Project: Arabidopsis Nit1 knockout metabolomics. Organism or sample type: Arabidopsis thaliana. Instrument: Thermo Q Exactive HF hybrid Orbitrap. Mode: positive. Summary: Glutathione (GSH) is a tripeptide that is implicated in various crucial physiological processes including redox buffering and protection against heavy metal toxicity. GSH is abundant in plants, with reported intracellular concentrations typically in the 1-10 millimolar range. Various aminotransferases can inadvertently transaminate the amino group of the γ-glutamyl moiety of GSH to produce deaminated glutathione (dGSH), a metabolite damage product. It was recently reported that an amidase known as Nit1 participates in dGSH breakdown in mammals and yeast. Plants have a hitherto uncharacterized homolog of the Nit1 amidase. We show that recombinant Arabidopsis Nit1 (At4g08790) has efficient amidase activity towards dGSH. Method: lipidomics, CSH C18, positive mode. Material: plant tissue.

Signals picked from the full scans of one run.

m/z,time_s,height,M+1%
1040.283,520,4.4e5,88
635.598,520,3.4e5,52
279.141,522,4.0e5,-
214.033,522,3.9e5,-
751.639,523,1.4e6,54
773.621,523,2.9e6,51
191.071,523,9.9e5,7
772.614,523,9.0e5,-
789.596,523,8.6e5,53
167.034,523,5.1e5,-
1016.847,523,5.0e5,79
750.630,523,4.8e5,-
955.668,524,4.2e5,59
920.313,524,8.5e5,84
758.002,525,6.4e5,83
659.611,525,4.6e5,-
654.656,526,8.9e5,56
704.635,526,3.6e5,46
409.384,526,3.5e5,21
680.599,527,3.2e5,50
279.178,528,3.9e5,-
131.163,528,2.3e6,5
722.704,528,5.3e5,50
744.685,528,4.2e5,-
338.233,528,3.2e5,-
1021.800,528,4.0e5,76
1016.848,529,4.5e5,63
579.294,529,3.7e5,-
214.035,530,3.8e5,-
860.734,530,8.6e5,-
865.690,531,1.5e6,33
616.568,531,3.2e5,-
397.383,531,3.2e5,-
1039.275,531,5.2e5,-
1082.312,532,1.4e6,85
264.069,532,1.3e6,35
263.820,532,1.3e6,-
1081.310,532,1.3e6,-
263.570,532,1.2e6,-
1055.432,532,8.2e5,80
264.078,532,7.7e5,27
264.319,532,7.6e5,27
263.579,532,6.9e5,-
263.829,532,6.9e5,-
1041.272,532,6.2e5,55
1124.377,532,5.4e5,99
861.737,532,4.8e5,-
1057.165,532,4.6e5,-
264.328,532,4.2e5,-
871.680,532,1.8e6,68
1105.310,532,1.0e6,94
1055.406,532,6.6e5,-
866.728,532,2.7e6,52
1040.273,532,4.9e5,-
279.153,534,7.2e5,-
195.158,534,3.3e5,-
132.139,534,5.4e5,-
920.770,535,2.0e6,56
913.670,535,1.9e6,69
962.819,535,1.3e6,64
919.751,535,1.2e6,-
882.735,535,7.6e5,62
223.181,535,5.4e5,-
976.834,535,4.0e5,-
955.656,535,3.9e5,51
599.505,535,3.7e5,27
223.432,535,3.4e5,-
764.636,535,3.3e5,-
223.188,535,3.2e5,-
543.494,536,3.2e5,50
214.032,537,3.4e5,-
214.102,537,1.5e6,-
214.074,538,6.5e5,-
214.109,538,3.8e5,-
704.636,538,6.3e5,44
130.161,538,4.4e5,-
198.177,538,3.3e5,-
214.148,539,3.9e5,-
1016.846,539,1.1e6,102
1022.803,539,9.3e5,28
1021.800,539,8.8e5,-
167.034,539,5.7e5,-
323.197,539,5.0e5,-
352.249,539,4.8e5,-
579.294,539,4.6e5,29
371.241,539,3.9e5,-
901.742,539,3.7e5,69
303.147,539,3.3e5,-
918.756,540,3.9e5,-
746.002,542,8.0e5,125
409.384,543,2.1e6,33
686.646,544,5.5e5,56
268.300,546,3.4e5,-
1043.842,546,3.9e5,-
1114.301,546,3.4e5,94
789.690,549,1.4e6,75
766.724,549,4.0e5,53
805.664,549,3.9e5,58
279.146,549,3.7e5,-
749.697,549,7.1e5,63
